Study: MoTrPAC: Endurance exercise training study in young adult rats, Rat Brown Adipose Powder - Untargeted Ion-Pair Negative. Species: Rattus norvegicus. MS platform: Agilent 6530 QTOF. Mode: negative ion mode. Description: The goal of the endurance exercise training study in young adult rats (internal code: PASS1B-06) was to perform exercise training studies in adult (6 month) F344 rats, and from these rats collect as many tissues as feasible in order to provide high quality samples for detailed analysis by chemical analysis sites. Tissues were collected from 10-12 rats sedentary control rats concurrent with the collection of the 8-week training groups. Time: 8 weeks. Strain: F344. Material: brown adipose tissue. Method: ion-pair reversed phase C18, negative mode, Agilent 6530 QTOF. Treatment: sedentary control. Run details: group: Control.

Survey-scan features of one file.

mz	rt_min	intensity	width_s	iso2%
616.926	0.16	3.6e3	52	-
362.292	0.17	2.4e3	8	-
552.888	0.19	2.4e3	6	-
412.935	0.24	2.3e3	51	-
119.036	0.27	4.3e3	5	-
155.073	0.27	2.5e3	4	-
545.014	0.27	2.5e3	13	-
410.941	0.29	3.5e3	22	-
438.970	0.29	3.0e3	10	-
658.941	0.29	2.4e3	6	-
578.935	0.29	2.1e3	5	-
482.982	0.31	3.4e3	51	-
634.906	0.32	2.4e3	10	-
965.998	0.37	9.6e3	4	-
1062.019	0.37	8.4e3	4	-
638.967	0.37	2.5e3	24	-
494.938	0.37	2.5e3	37	-
370.914	0.42	2.4e3	6	-
562.983	0.44	2.4e3	25	-
512.932	0.44	2.3e3	37	-
492.950	0.49	2.8e3	48	-
450.922	0.52	2.7e3	28	-
370.915	0.59	2.3e3	18	-
442.970	0.62	2.3e3	43	-
640.956	0.65	2.2e3	14	-
464.986	0.74	2.2e3	27	-
458.967	0.79	2.2e3	12	-
494.934	0.84	3.0e3	11	-
618.921	0.85	2.1e3	37	-
370.919	0.87	2.2e3	18	-
238.969	0.90	2.2e3	5	-
638.968	0.94	2.9e3	24	-
99.926	0.94	2.3e3	11	-
146.966	0.99	4.3e3	3	-
587.002	1.00	6.5e3	4	-
722.983	1.00	6.3e3	6	-
738.953	1.02	4.8e3	11	-
1176.936	1.02	3.4e3	9	-
830.034	1.04	7.9e3	8	-
656.949	1.04	4.2e3	9	-
1025.995	1.07	1.0e4	8	-
1116.955	1.07	6.9e3	6	-
1132.947	1.07	5.9e3	7	-
870.938	1.07	5.7e3	6	-
1148.936	1.07	5.2e3	9	-
1050.949	1.07	4.8e3	8	-
773.959	1.07	3.2e3	8	-
754.931	1.07	2.7e3	9	-
1115.446	1.09	4.3e3	6	-
926.944	1.09	3.4e3	5	-
978.944	1.10	1.1e4	6	-
337.993	1.10	1.1e4	6	-
617.964	1.10	1.1e4	9	-
1075.929	1.10	1.0e4	6	-
814.928	1.10	1.0e4	6	-
1106.935	1.10	9.9e3	4	-
1188.936	1.10	9.1e3	6	-
961.968	1.10	8.9e3	6	-
1022.870	1.10	8.9e3	6	-
880.960	1.10	8.7e3	6	-
1157.935	1.10	8.2e3	7	-
782.978	1.10	7.5e3	6	-
1092.902	1.10	7.4e3	6	-
634.935	1.10	6.9e3	8	-
1064.940	1.10	6.4e3	6	-
732.919	1.10	6.4e3	7	-
1105.926	1.10	6.1e3	6	-
830.902	1.10	5.7e3	6	-
1146.942	1.10	5.6e3	8	-
602.987	1.10	5.5e3	6	-
1121.927	1.10	5.4e3	6	-
1015.947	1.10	5.4e3	6	-
1023.936	1.10	5.3e3	4	-
1195.935	1.10	5.3e3	8	-
731.921	1.10	5.3e3	6	-
1049.962	1.10	4.9e3	4	-
1130.962	1.10	4.7e3	8	-
1156.439	1.10	4.4e3	6	-
422.000	1.10	4.2e3	6	-
967.959	1.10	4.1e3	6	-
1106.445	1.10	4.1e3	4	-
1073.438	1.10	3.7e3	4	-
844.879	1.10	3.6e3	4	-
1188.452	1.10	3.3e3	6	-
1098.453	1.10	3.2e3	6	-
896.929	1.12	1.0e4	8	-
354.962	1.12	9.4e3	9	-
618.958	1.12	8.3e3	9	-
1097.953	1.12	6.5e3	4	-
1060.943	1.12	6.4e3	8	-
1187.936	1.12	6.2e3	8	-
241.006	1.12	5.4e3	6	-
1113.931	1.12	5.3e3	8	-
1010.893	1.12	5.1e3	9	-
451.950	1.12	4.6e3	6	-
783.059	1.12	3.9e3	4	-
1009.960	1.12	3.9e3	7	-
1099.457	1.12	3.5e3	6	-
1139.459	1.12	3.4e3	6	-
1027.994	1.12	3.2e3	6	-
